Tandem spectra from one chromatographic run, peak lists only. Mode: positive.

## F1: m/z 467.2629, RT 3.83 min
127.0734	11
150.0340	11
155.1094	9
161.0641	11
165.0741	12
171.1196	12
179.1364	8
183.1009	15
192.0784	8
195.0988	9
195.1193	9
207.0969	8
208.0650	9
211.1308	8
214.1013	10
223.1444	8
234.0668	9
235.1001	9
240.1569	9
245.1420	10
248.0914	9
251.1585	9
252.1345	8
253.1758	10
262.0576	11
269.1028	10
279.1984	10
296.1623	11
306.1506	9
332.1885	11
363.1776	11
366.1987	9
387.2196	10
433.2589	9
465.2463	71
467.2651	100

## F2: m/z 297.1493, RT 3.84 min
93.0689	7
105.0316	8
123.0803	12
123.1193	10
127.1082	7
139.0708	10
149.1233	7
150.1348	6
156.1074	7
159.0829	7
163.0711	8
191.0873	7
195.1002	8
199.0741	9
211.0723	14
213.0934	8
215.1208	12
217.1034	7
221.0996	6
223.0744	11
225.0921	7
233.0543	7
237.0951	27
238.0980	6
239.2399	7
253.1185	6
257.2457	16
258.2562	7
261.1245	10
271.0864	8
278.2274	6
279.1407	38
279.1940	7
280.1377	6
281.1687	7
297.1509	100

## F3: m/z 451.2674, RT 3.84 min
95.0481	5
111.0411	5
125.1004	7
155.1106	5
161.0997	5
185.0830	9
187.1284	4
193.1234	5
207.0977	4
211.1399	5
222.1235	5
224.0687	4
227.1306	4
233.0369	5
239.1781	4
240.1646	5
248.1278	4
251.1265	12
267.0804	5
271.1153	5
277.0396	5
285.1519	4
293.2113	5
311.2191	4
348.2224	4
360.1501	4
391.2195	5
397.2020	6
399.2154	6
432.3052	5
433.2625	5
435.2795	4
448.2203	4
449.1844	5
449.2474	30
451.2640	100

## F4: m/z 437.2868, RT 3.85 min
109.0311	7
135.0833	5
149.0615	5
161.0999	6
170.0304	6
177.0633	6
178.0682	7
185.0941	4
198.1134	5
200.1077	4
203.1472	4
208.0941	4
209.0837	6
212.0932	4
215.1269	7
225.1069	5
235.1424	5
237.0831	4
245.1398	5
255.1216	5
261.1009	5
272.1510	4
296.1694	5
318.1594	4
327.1884	5
348.2291	6
374.2878	4
384.0520	5
393.2109	4
399.2396	4
401.2534	5
417.2735	8
435.2136	7
435.2419	29
435.2750	26
437.2893	100

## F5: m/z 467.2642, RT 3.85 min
97.0275	10
107.0939	15
137.0633	15
139.0594	10
147.0956	13
153.0927	11
158.1649	14
165.0945	20
181.0575	12
181.1216	10
185.0819	9
211.1356	22
221.0726	15
251.1298	18
252.1772	10
257.1419	10
261.1565	12
263.1041	11
267.0899	10
275.1818	14
276.1002	10
293.1259	10
305.2184	10
317.1823	14
323.1593	15
329.1180	11
333.1834	10
367.2725	10
407.2247	17
433.2664	12
435.2313	13
447.2856	9
447.3220	10
450.2967	11
465.2496	50
467.2604	100

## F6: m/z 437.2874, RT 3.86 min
105.0682	5
110.0772	4
127.0735	3
145.1002	3
159.1021	4
163.0380	3
163.1199	3
167.0295	3
167.1024	4
173.0804	3
173.1155	3
177.1096	3
183.1033	3
191.1078	2
209.0863	3
217.1382	3
230.1594	3
234.0996	2
247.1104	3
255.2352	3
257.1535	3
265.1331	3
281.0862	3
306.0818	3
362.1913	2
379.2176	2
381.1295	3
392.2214	2
400.2606	3
417.2613	5
418.2618	4
420.2804	3
421.2993	3
435.2424	9
435.2698	12
437.2856	100

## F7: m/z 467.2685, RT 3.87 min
97.0636	12
123.0786	12
125.0928	12
159.0871	9
177.0912	13
183.1020	19
207.1499	11
212.0981	13
216.0815	10
227.0662	11
233.1093	10
234.1572	12
251.1296	44
255.1340	11
259.1036	9
267.1531	11
268.1566	13
289.0961	9
307.1260	11
335.2069	13
339.1220	10
340.1336	12
351.1698	17
365.1933	11
409.2296	12
414.2263	12
419.2449	11
425.2828	10
431.2305	11
446.2247	11
447.2759	19
449.2714	11
451.1761	15
461.1525	9
465.2557	76
467.2672	100

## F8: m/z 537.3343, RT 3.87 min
103.0394	8
163.0739	11
167.0632	9
178.0617	8
179.0667	8
184.0727	9
189.0979	10
189.1658	8
193.0788	7
197.1016	8
221.1577	10
227.1308	7
227.1612	7
247.0906	8
251.1614	14
281.1490	8
291.0960	10
300.0962	7
303.0852	9
307.1113	8
311.1557	7
335.1897	15
337.1053	19
337.2028	8
339.1516	9
355.1142	8
359.1297	7
368.0553	8
439.2299	8
455.2753	8
507.2067	8
518.2738	8
523.3101	9
534.2943	8
535.3130	32
537.3317	100

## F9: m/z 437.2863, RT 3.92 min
80.0543	9
121.0440	6
167.0715	15
179.0712	6
179.1099	14
184.0733	11
188.9841	7
192.1047	7
193.1626	9
198.0349	6
209.0766	10
211.1346	7
223.0909	6
225.1092	15
231.1706	6
234.1310	9
237.1113	6
237.1559	7
242.0701	6
247.0840	6
269.0793	6
272.1214	8
331.1231	6
331.1844	6
338.1108	6
351.2141	6
353.2125	7
358.1876	6
377.2079	6
384.2050	6
417.2534	11
418.2713	11
419.2819	11
435.2317	21
435.2731	26
437.2883	100

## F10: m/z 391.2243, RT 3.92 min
83.0850	30
101.0619	26
150.0229	37
163.1184	27
165.0833	30
167.0323	34
171.1143	35
182.1585	37
190.1355	27
195.1305	31
205.0932	33
205.1220	32
207.1393	26
209.1165	25
227.1235	56
231.1230	61
232.0761	46
234.1287	25
239.1242	32
245.1442	24
247.0758	35
249.1235	35
260.1369	27
277.0981	29
283.1557	28
297.1815	30
329.1661	28
332.1330	27
357.2037	30
357.2417	46
370.1367	27
373.2254	100
374.2333	31
375.2478	30
389.1977	94
389.2338	36

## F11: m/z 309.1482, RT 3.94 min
93.0708	11
95.0836	14
101.0471	19
105.0507	12
105.0690	13
107.0878	19
121.0674	12
121.0966	17
133.0700	18
137.0621	12
145.0483	13
145.0625	10
153.0858	11
157.1054	12
163.0759	11
185.0905	12
204.0880	20
221.0557	11
227.0723	13
229.0832	14
231.0971	10
232.1039	10
234.1144	12
235.0718	28
250.1275	11
267.0979	16
268.0998	13
268.2005	14
273.1874	11
275.0792	10
275.2033	19
278.1270	15
291.1690	12
291.1986	14
307.1904	10
309.1510	100

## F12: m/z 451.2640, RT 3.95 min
113.1044	10
115.0364	10
119.0835	10
133.0914	10
146.0601	10
163.1173	9
165.1274	8
167.0665	16
168.0533	8
171.0651	9
175.0772	9
177.0907	9
178.0883	9
201.0742	8
208.0620	8
231.1147	10
234.1042	9
245.1537	12
246.1498	9
251.1265	15
251.1602	9
259.1088	9
265.1453	11
269.1357	10
273.1582	8
287.1295	8
307.1560	10
335.1854	13
351.1764	9
357.1875	10
375.2112	8
393.2208	15
419.2433	9
449.2034	22
449.2534	68
451.2684	100

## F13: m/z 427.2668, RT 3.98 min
83.0510	5
107.0857	6
109.0645	9
127.0754	5
128.1128	6
149.0946	8
173.0530	4
173.1321	8
175.0762	6
177.0528	5
177.0806	5
191.1077	4
199.1398	6
211.1331	7
217.1060	6
221.1583	6
224.1265	5
239.1388	6
240.1727	5
245.1577	4
251.1595	5
257.1115	6
265.0817	5
274.0468	4
275.1163	4
283.1446	6
293.1729	6
372.2276	5
373.2443	6
391.2171	6
395.2388	5
408.2414	7
417.1496	5
425.2405	7
425.2733	4
427.2682	100

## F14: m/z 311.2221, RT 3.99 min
95.0825	33
119.0869	31
138.1313	34
140.1142	28
144.9910	24
145.0987	30
149.0941	31
149.1263	30
155.1042	27
157.0994	39
167.0638	45
167.1066	40
169.0866	27
183.0996	28
189.1109	34
189.1273	29
193.1213	26
198.1142	44
209.1516	46
210.1542	31
211.1179	38
211.1661	48
217.0695	28
227.0782	49
229.2172	39
251.2059	49
257.1875	51
258.1493	25
275.1991	100
276.2043	26
291.1941	56
293.2060	68
294.2297	37
309.1657	60
309.2029	36
311.2244	52

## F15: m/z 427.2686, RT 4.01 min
83.0502	8
96.0889	12
97.0691	19
101.0607	13
109.0665	12
119.0826	8
123.0777	10
130.0609	14
149.0962	9
158.0764	8
177.0954	8
206.1331	11
209.1329	9
223.1290	14
233.1537	8
237.1468	9
239.1253	9
241.0955	9
242.0717	8
243.1561	11
247.1328	11
272.1618	9
278.1260	8
280.1669	8
284.1297	8
290.1319	9
293.1540	8
297.1843	9
344.2354	9
377.2682	8
387.3231	8
395.2820	9
409.2604	22
410.2077	9
425.2535	17
427.2668	100

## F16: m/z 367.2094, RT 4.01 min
95.0475	51
107.0871	38
123.1132	40
143.0824	69
147.1122	65
149.0395	47
161.0937	48
168.1133	62
170.1158	34
177.1287	36
179.0743	34
201.1231	44
210.1226	45
211.0946	40
227.1283	42
250.1576	44
266.1498	31
267.1764	61
269.1875	40
304.1868	32
306.2134	44
307.1890	40
320.1968	31
320.2283	40
331.2223	34
335.1801	42
348.1718	47
349.1495	78
349.1946	40
350.2454	49
351.2144	99
351.2544	64
353.2685	36
365.1451	66
365.1747	57
365.2131	100

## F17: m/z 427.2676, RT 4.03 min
93.0729	21
99.0458	35
109.0655	16
113.0934	18
117.0970	19
123.0377	16
124.0857	17
127.0752	22
142.0997	16
143.1043	17
147.1195	22
153.0888	19
157.0849	23
161.0937	17
163.0781	17
165.0952	24
175.1117	23
181.0475	18
199.1479	27
211.1303	21
233.0821	18
235.1960	17
303.1927	17
305.1682	20
311.1964	25
321.1851	16
333.2347	16
336.1977	23
365.1464	27
375.2455	18
377.2684	39
386.2532	18
391.2495	20
409.2235	17
425.2549	21
427.2674	100

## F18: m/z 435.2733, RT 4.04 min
95.0473	4
105.0664	7
107.0870	4
125.1000	3
135.0819	5
143.1119	5
145.1057	5
151.0711	4
173.0592	3
181.0606	4
185.0798	4
187.0792	7
191.1033	4
207.0989	3
209.0869	3
221.0639	3
221.1114	4
223.1319	5
234.0883	4
260.1702	3
261.1120	6
271.1697	3
278.0931	4
279.1373	5
291.1943	3
293.1740	4
375.1341	3
383.1949	5
400.7110	3
402.2164	4
415.0840	3
417.2286	7
417.2539	7
419.2300	3
433.2505	16
435.2731	100

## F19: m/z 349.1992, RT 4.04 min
105.0331	15
120.0798	7
145.1054	11
161.0947	7
167.1117	12
170.1303	7
176.0846	9
177.1325	17
179.1172	6
181.1013	5
183.0942	7
187.1166	5
191.1018	7
224.1354	7
227.1460	7
236.1382	6
253.1412	8
256.1862	10
265.1584	5
267.1712	5
273.1518	8
281.1789	9
285.1030	8
287.1710	8
292.1595	5
293.1638	10
295.2226	6
304.1586	7
313.2119	5
324.2117	6
325.1988	9
331.1789	12
347.1627	11
347.1904	32
347.2549	5
349.1991	100

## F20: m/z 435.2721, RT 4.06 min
121.0371	3
123.0773	3
135.0838	3
153.0962	2
169.1222	2
189.1097	3
191.0732	3
193.0937	3
210.0822	2
226.1201	3
227.1296	8
231.1209	16
239.1357	2
240.1142	2
245.1423	11
261.1072	3
267.1577	3
279.1192	2
293.1913	2
302.1755	2
303.1679	2
311.1836	3
317.1759	3
335.1472	3
335.1884	6
361.1951	4
383.2020	4
399.2878	3
401.2201	6
402.2137	2
403.2235	2
416.2430	5
417.2714	9
419.2357	3
433.2396	8
435.2719	100

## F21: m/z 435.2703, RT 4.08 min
96.0456	5
129.0928	4
168.0952	4
170.0813	4
173.1059	3
176.0804	6
176.1001	4
177.0561	4
181.0921	4
193.0853	3
195.1355	6
204.1002	4
213.1139	7
227.1297	7
231.1189	6
245.1388	12
251.1148	5
261.1877	4
266.1353	4
289.1838	5
293.1872	4
294.1342	4
306.2083	3
329.1554	4
366.2322	4
376.2149	4
382.1267	4
399.2315	4
401.2302	3
402.2180	5
417.2108	5
417.2671	5
420.2831	6
432.2397	4
433.2590	16
435.2702	100

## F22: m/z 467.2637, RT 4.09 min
99.0488	5
109.0639	6
135.0816	9
153.0954	7
159.1279	6
163.1102	8
168.0684	6
174.1248	7
185.0869	8
195.0993	7
196.1360	7
209.1198	10
213.1152	5
220.1371	5
223.1005	6
223.1326	10
225.1164	6
226.1254	6
233.0674	7
245.1357	9
251.1254	29
261.1570	5
285.0724	7
302.1414	6
325.1062	7
327.1162	5
377.2475	7
433.2579	5
433.2891	5
433.3185	5
447.2508	8
449.2836	17
450.2521	7
464.2780	7
465.2686	23
467.2697	100

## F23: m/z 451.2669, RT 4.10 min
79.0526	4
125.0701	4
165.1285	3
167.0695	3
183.1067	4
186.1277	3
195.1060	3
213.1130	3
238.1395	3
239.1219	6
251.1284	13
251.1736	4
255.1785	4
261.1081	7
265.1967	3
291.1525	10
295.1534	4
303.1602	4
309.1728	16
311.2298	5
326.2150	3
328.1034	4
335.1824	20
349.1995	7
351.2135	4
357.1115	3
393.2230	5
431.2886	4
432.2859	3
433.2615	13
436.2648	3
449.1641	4
449.2161	9
449.2560	19
449.3132	3
451.2660	100

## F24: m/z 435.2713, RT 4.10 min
101.0573	3
149.0604	7
155.0744	3
155.1043	5
159.1173	3
163.0756	3
165.0916	3
167.0691	4
197.1169	4
207.1469	4
209.0804	3
215.1257	3
222.1459	4
237.1769	4
252.1436	3
253.1634	3
261.1417	3
265.0760	4
278.1932	3
293.1371	4
293.1778	3
294.0557	4
294.1711	3
315.1819	3
317.1075	3
330.1760	4
332.2407	3
335.1756	3
336.1960	3
375.2171	3
377.2342	3
401.2158	4
417.2560	3
433.2151	5
433.2570	15
435.2717	100

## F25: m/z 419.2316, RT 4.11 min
109.1025	15
117.0547	14
129.0539	20
141.0940	16
153.0850	24
158.0830	14
161.0606	24
167.0698	50
181.0469	13
183.0612	16
183.0936	18
185.1374	23
189.1120	21
191.0687	32
195.0762	19
213.1141	54
217.1331	23
227.1285	22
230.1629	14
231.1223	38
245.1375	100
263.1248	18
283.1660	12
300.1520	20
301.2216	15
309.2051	15
319.1406	23
330.1018	19
355.1276	16
361.2003	13
383.1547	14
383.2175	32
400.3223	13
401.2151	99
402.2255	14
417.1567	22

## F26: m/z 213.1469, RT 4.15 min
81.0674	5
83.0818	6
93.0669	10
95.0809	7
97.0651	20
99.0448	10
107.0850	11
109.0647	8
111.0782	7
117.0676	6
119.0873	7
121.1000	15
122.1040	5
131.0865	9
133.1006	7
134.1021	7
135.1170	8
147.1165	7
149.1317	74
150.0614	7
150.1315	5
159.1149	13
167.0072	6
168.1456	6
177.1257	17
177.1618	5
178.1296	17
195.1360	100
196.1401	8
213.1508	53

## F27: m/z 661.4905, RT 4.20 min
133.0895	14
155.1138	23
156.1077	16
161.0990	33
163.0388	16
167.1101	16
171.1140	25
173.1152	62
177.0540	27
177.1164	23
189.1073	16
195.1450	18
209.0801	15
213.1484	100
235.1634	15
259.2068	20
263.1617	22
275.1983	16
277.2190	33
278.2032	18
295.2299	56
296.2265	25
313.2357	19
329.1675	18
333.1649	15
340.1334	17
349.1993	28
353.2161	18
401.2073	16
453.2213	16
457.1653	16
459.1620	18
562.1800	15
645.3777	16
658.3798	31
659.3689	39

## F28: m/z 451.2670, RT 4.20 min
107.0802	5
137.0618	8
153.0943	6
163.0689	6
179.1036	12
183.0713	6
197.0766	9
202.1036	6
206.1025	5
209.1169	6
210.1305	9
211.0944	8
211.1391	6
215.1636	7
245.1349	14
249.0342	6
265.1386	7
267.1150	6
267.1928	5
269.1364	10
283.1425	6
300.1349	5
301.2159	9
304.1895	6
313.1535	6
315.0766	7
335.1774	8
339.2184	7
348.1136	6
364.2238	6
433.1851	5
433.2406	10
434.1422	6
435.3119	8
449.2452	53
451.2648	100

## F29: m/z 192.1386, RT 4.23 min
105.0708	16
109.0999	13
119.0497	44
161.0569	26
174.1012	12
192.1351	100

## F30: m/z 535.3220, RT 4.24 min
151.0408	7
153.0608	9
175.1504	10
177.0546	7
184.0704	12
186.1037	6
189.0868	8
195.1027	7
219.0995	8
240.0809	6
247.1263	7
258.0662	8
277.1844	8
293.1315	8
295.1148	7
303.1266	12
309.1723	8
317.1742	7
327.1136	10
337.2043	11
361.2021	7
362.2123	8
366.1993	9
372.2187	7
399.2454	7
419.2029	7
452.1040	8
462.3361	8
475.2883	7
497.2924	7
516.2963	9
517.2804	10
518.1343	7
533.2322	8
533.2999	27
535.3202	100

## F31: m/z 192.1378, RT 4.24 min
191.0793	26
191.1093	27
191.1828	12
192.1377	100

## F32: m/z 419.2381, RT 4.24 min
102.1156	10
127.0731	7
139.0441	11
167.0704	11
181.0430	9
183.0636	8
191.0718	11
201.1130	7
203.0709	8
207.1041	7
209.0778	7
251.1388	8
257.1815	7
258.1409	7
261.1083	6
265.1800	6
271.1530	10
285.1105	8
287.1307	6
339.1609	7
341.2229	7
355.2134	8
361.1957	7
365.2540	6
367.1852	6
367.2448	6
381.2319	8
385.1127	6
385.2119	8
401.2270	9
403.2144	7
403.3050	8
417.1443	6
417.2033	10
417.2310	12
419.2399	100

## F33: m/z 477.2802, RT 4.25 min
95.0867	26
127.0787	24
131.0511	22
167.0811	24
167.1101	21
169.0840	19
186.0630	17
193.1263	22
197.0828	30
210.1048	21
214.0715	22
217.1591	20
218.0936	16
219.1019	21
227.1384	19
239.1033	18
249.1826	16
259.1562	24
260.2415	20
272.1009	16
279.1162	17
282.1388	17
302.1609	21
311.1245	19
317.1767	37
321.1687	17
355.1137	18
359.1732	19
392.0811	20
441.3131	19
443.2590	26
443.3009	20
457.2516	30
461.3002	37
475.2617	76
477.2760	100

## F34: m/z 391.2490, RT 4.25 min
95.0847	43
108.0880	34
110.0931	33
121.0669	48
151.0425	47
152.1176	45
155.1018	33
167.1070	33
174.1408	56
177.0893	56
183.1008	74
187.1409	36
189.1161	43
199.1338	71
203.1336	36
234.1190	53
235.1314	42
241.1391	36
259.1304	40
259.1662	67
273.1446	53
280.2272	45
293.2142	35
311.2208	47
312.2303	43
319.1895	52
327.1945	32
331.1826	40
357.1945	49
359.1501	54
373.2488	99
374.2287	40
375.2625	52
377.2010	36
389.1895	77
389.2399	100

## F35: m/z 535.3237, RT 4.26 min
106.0521	7
137.0543	8
155.1109	8
166.1014	7
190.0895	10
194.0711	7
199.1515	7
232.1663	8
234.0875	7
254.1300	8
254.1635	7
256.1205	7
260.0842	9
273.1499	7
308.1535	7
309.2141	7
323.1897	7
331.1545	7
333.2095	9
378.2415	8
383.1233	7
393.2196	8
431.2793	7
433.2535	8
435.2440	7
457.7093	8
461.3212	7
463.2591	7
477.2803	13
477.3534	7
497.2392	7
498.3397	9
517.3024	14
518.3408	7
533.3093	54
535.3240	100

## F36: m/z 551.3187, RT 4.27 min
163.0759	18
165.1254	12
183.0681	20
184.0699	29
184.1210	15
185.0725	15
194.0893	14
195.1026	14
207.0874	12
219.1343	11
221.1350	12
236.0794	14
239.0759	19
239.1511	13
251.1364	15
257.1714	18
261.1480	13
269.1403	16
289.1363	14
293.1790	15
304.0753	13
309.2108	13
335.1790	12
337.1028	21
339.1713	13
353.1337	14
373.2470	15
374.1280	12
391.1956	22
419.2346	12
435.2452	18
548.2939	14
549.1630	12
549.3073	83
549.3588	17
551.3167	100

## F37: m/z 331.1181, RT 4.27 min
121.1016	10
137.0593	34
149.0575	40
163.1127	15
165.0717	11
166.0687	11
167.0723	48
167.1063	27
182.1512	21
183.1159	16
185.0631	10
189.1245	14
194.1644	17
195.0980	13
210.0701	10
211.0777	9
213.0940	15
215.1205	12
221.1530	9
237.0539	15
248.0032	9
251.1061	15
253.1551	13
258.0626	14
280.1083	18
285.1232	18
291.1538	16
293.2045	12
295.2138	12
295.2387	14
311.2148	9
313.2074	13
315.1244	10
329.1149	16
329.1559	21
331.1192	100

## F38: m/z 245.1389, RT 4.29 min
124.0841	14
142.1152	4
153.0835	8
171.1020	12
181.1140	9
189.1101	6
198.1091	7
209.1176	10
224.0495	14
227.1199	11
245.1397	100

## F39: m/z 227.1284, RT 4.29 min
97.0937	15
107.0849	20
113.0688	23
121.1024	14
127.1141	15
133.0968	22
149.0594	15
151.1120	20
153.0250	7
166.1213	12
167.0673	15
169.1207	9
189.1155	11
191.1371	12
208.0813	14
209.1470	12
209.1914	9
227.1291	100

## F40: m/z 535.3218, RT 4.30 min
101.0604	9
111.1185	7
113.0613	8
118.0817	7
119.0509	7
153.0542	8
161.0704	7
179.0674	12
181.0447	7
195.1154	7
205.1603	10
207.0715	7
217.1060	7
225.1510	7
229.1063	8
271.2227	7
275.1313	9
287.1425	6
287.1692	6
297.1061	8
311.1870	7
319.1841	8
321.2397	8
335.1182	8
335.1847	9
347.1771	7
375.0721	7
384.2475	6
420.2401	7
455.1919	8
456.3155	8
515.2986	9
517.1857	9
520.3152	7
533.3099	29
535.3190	100

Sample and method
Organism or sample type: Homo sapiens
MS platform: maXis
Preparation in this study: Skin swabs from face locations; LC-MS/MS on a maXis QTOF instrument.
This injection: material: facial skin swab; time: day 1, 4 hours after first use; treatment: Colgate facial cleanser
Project: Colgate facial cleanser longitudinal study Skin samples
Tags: Facial cleanser, skin, temporal
Repository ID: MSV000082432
